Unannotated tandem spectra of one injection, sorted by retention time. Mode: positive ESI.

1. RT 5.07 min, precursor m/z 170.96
97.96 47
106.96 43
111.35 42
116.71 9
116.93 100
116.95 40
118.96 42
133.98 56
134.95 58
143.49 42
154.95 24
158.07 27
168.94 20

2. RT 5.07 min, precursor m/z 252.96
67.00 31
75.05 17
92.13 23
117.07 21
118.36 16
120.95 21
123.09 20
128.98 22
133.91 18
135.39 31
144.01 16
162.92 26
167.92 22
180.92 25
186.93 19
195.91 18
198.93 100
200.93 19
201.92 19
205.01 20
208.93 32
216.94 44
230.93 21
234.95 66
235.94 40
236.95 19
247.08 19
252.94 26

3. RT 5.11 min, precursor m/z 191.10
69.28 53
88.92 29
106.07 45
116.93 70
116.95 67
123.01 43
131.07 100
134.94 35
137.46 63
149.04 22
152.95 51
152.99 60
153.02 29
154.96 24
155.13 39
155.27 13
170.96 48
171.05 47

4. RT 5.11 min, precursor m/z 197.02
46.14 28
54.31 25
66.45 22
91.26 25
100.95 21
115.06 25
116.93 28
120.95 21
122.95 25
127.36 20
129.45 28
133.10 25
136.60 23
138.34 32
138.95 46
138.99 23
140.96 31
143.94 20
150.95 20
153.24 17
153.56 16
156.97 100
158.97 54
171.75 23
174.98 46
176.91 27
176.98 44
195.00 22

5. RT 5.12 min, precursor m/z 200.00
50.03 16
61.22 20
90.79 21
102.22 22
102.31 13
115.73 15
116.55 16
117.93 17
118.93 20
119.32 27
120.97 16
121.96 17
122.96 37
138.95 37
140.96 28
156.04 17
156.96 100
158.97 29
159.98 15
171.47 19
174.98 44
175.07 19
175.96 17
176.98 21
184.97 13
192.98 16
193.98 16
194.91 17

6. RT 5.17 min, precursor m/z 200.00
52.19 24
59.73 36
59.93 41
63.65 35
67.22 35
77.06 31
79.83 36
104.95 40
105.59 45
106.99 41
116.94 29
120.95 79
121.25 18
122.95 71
134.94 32
135.49 36
138.93 32
138.95 54
139.95 71
140.96 72
150.96 37
152.95 32
156.97 36
157.96 33
158.97 67
174.98 27
176.97 100
179.00 17

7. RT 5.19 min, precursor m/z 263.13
109.02 58
116.93 40
130.94 39
132.75 46
134.95 32
140.96 36
148.07 52
150.42 53
152.95 35
184.92 35
198.93 100
200.94 29
209.88 50
211.02 54
216.94 25
218.90 14
222.95 55
230.93 59
234.96 36
234.98 38
235.96 28
236.95 57
238.94 64
245.70 19
248.39 52
251.88 28
254.86 32
263.22 29

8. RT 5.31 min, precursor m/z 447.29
80.71 4
191.05 34
225.10 37
239.51 24
244.85 7
255.99 42
267.41 17
271.94 39
282.86 43
324.04 31
329.87 8
350.93 26
356.85 44
360.36 36
374.84 33
394.82 33
399.65 35
405.16 30
412.89 38
414.87 32
428.88 29
447.29 100
447.34 33

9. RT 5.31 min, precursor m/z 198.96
48.80 34
66.83 15
69.63 22
106.98 26
116.94 31
120.95 27
124.83 20
134.94 22
137.73 16
138.95 85
139.96 26
140.96 100
150.95 28
152.95 24
153.96 26
156.96 72
157.96 26
158.97 32
163.64 26
167.97 24
170.96 25
174.97 77
175.92 32
175.98 27
176.98 50
177.01 24
192.98 28
194.91 20

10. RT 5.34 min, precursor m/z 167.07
74.60 6
87.93 31
97.96 49
106.96 34
115.97 40
124.97 100
143.25 35
143.30 17
143.89 20
144.22 18
144.51 23
146.97 39
148.95 20

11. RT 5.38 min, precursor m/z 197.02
48.33 31
53.33 22
53.67 18
65.76 25
89.05 23
100.56 27
110.96 13
120.95 26
121.95 16
122.04 17
122.95 41
125.04 24
134.94 24
137.97 10
138.96 75
140.95 20
141.73 11
150.04 24
152.96 21
156.96 65
158.97 43
163.05 20
168.79 29
168.93 22
174.97 100
175.01 22
175.98 72
176.98 22

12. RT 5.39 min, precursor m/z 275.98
51.99 27
64.22 24
83.29 21
102.96 21
111.12 20
134.94 43
160.53 27
168.94 28
188.93 16
188.97 28
191.93 20
194.90 25
198.93 20
199.96 20
201.92 20
201.95 28
208.93 26
214.92 21
216.94 87
234.95 100
235.00 21
236.95 26
236.98 24
237.30 25
239.93 23
252.93 25
252.96 39
272.93 18

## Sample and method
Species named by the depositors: Actinomyces
Acquired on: maXis
Dataset: ICBG Stuffs Upload
Tags: proteomics
Repository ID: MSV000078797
